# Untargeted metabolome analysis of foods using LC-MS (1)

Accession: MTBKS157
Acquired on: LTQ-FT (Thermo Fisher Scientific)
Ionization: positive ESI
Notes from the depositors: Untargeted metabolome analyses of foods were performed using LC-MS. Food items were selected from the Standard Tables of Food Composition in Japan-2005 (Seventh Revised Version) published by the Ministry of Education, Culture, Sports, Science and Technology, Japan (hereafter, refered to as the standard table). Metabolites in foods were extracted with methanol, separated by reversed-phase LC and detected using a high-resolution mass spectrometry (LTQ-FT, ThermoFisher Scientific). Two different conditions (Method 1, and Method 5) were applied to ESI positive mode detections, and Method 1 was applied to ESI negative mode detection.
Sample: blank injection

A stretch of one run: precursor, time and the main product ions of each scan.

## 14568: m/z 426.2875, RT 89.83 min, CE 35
409.106 30 / 408.085 100 / 398.085 3 / 391.349 25 / 390.267 13 / 385.843 4 / 385.215 12 / 358.741 3 / 348.288 4 / 339.376 21 / 333.998 9 / 332.098 6 / 299.183 5 / 261.059 5 / 233.051 5 / 221.262 7 / 201.133 4 / 143.020 5

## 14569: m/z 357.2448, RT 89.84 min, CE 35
341.331 100 / 323.387 4 / 315.208 3 / 265.308 11 / 251.163 26 / 187.097 3

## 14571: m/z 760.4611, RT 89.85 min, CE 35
743.205 100 / 655.191 3 / 639.272 12 / 416.904 3 / 373.228 6 / 311.178 3

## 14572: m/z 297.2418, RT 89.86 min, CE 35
279.259 100 / 256.988 4 / 239.165 35 / 237.127 5 / 225.123 3 / 223.256 3 / 221.123 11 / 197.009 10 / 189.125 3 / 184.937 2 / 183.010 2

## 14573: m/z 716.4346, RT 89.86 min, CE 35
699.305 100 / 697.909 3 / 655.275 3 / 595.324 12 / 504.954 3 / 416.942 3 / 373.230 4 / 224.973 2

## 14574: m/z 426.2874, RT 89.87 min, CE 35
409.269 15 / 408.116 100 / 407.112 7 / 402.323 5 / 391.394 24 / 385.149 12 / 365.344 7 / 364.253 4 / 363.157 7 / 357.257 23 / 350.386 9 / 314.168 4 / 255.146 5 / 253.037 6 / 242.100 4 / 221.918 8 / 215.949 5 / 175.088 4

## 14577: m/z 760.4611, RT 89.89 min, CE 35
743.280 100 / 639.269 12 / 419.219 2 / 417.322 2 / 396.972 3 / 373.254 5 / 353.268 3

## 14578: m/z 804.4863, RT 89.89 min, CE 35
787.360 100 / 743.202 5 / 683.374 18 / 549.278 3 / 548.558 2 / 397.372 4 / 373.232 10 / 269.234 2

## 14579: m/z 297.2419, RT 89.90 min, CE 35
279.155 100 / 261.103 3 / 257.099 2 / 251.211 4 / 239.102 26 / 237.230 7 / 233.211 3 / 225.163 3 / 221.116 5 / 196.888 4 / 182.927 2 / 171.177 2 / 154.968 2 / 139.069 2 / 108.900 3

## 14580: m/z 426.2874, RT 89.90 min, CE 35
408.788 7 / 408.044 100 / 389.852 12 / 381.787 10 / 377.099 5 / 369.376 5 / 356.275 4 / 340.414 18 / 339.132 10 / 326.814 5 / 319.337 7 / 318.111 4 / 308.083 22 / 298.353 11 / 296.360 11 / 281.272 4 / 175.145 10 / 147.054 5

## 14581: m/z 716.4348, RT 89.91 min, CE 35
700.214 100 / 699.279 69 / 630.547 2 / 595.262 5 / 594.219 15 / 576.030 2 / 552.224 3 / 549.135 5 / 505.251 2 / 490.514 2 / 446.337 3 / 417.842 3 / 416.939 3 / 403.135 2 / 359.015 3 / 328.893 3 / 315.232 2

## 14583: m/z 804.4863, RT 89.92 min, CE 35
787.234 100 / 743.172 4 / 699.355 6 / 683.248 13 / 681.143 2 / 507.046 2 / 416.969 6 / 397.260 3 / 373.212 5 / 353.212 4 / 269.168 2
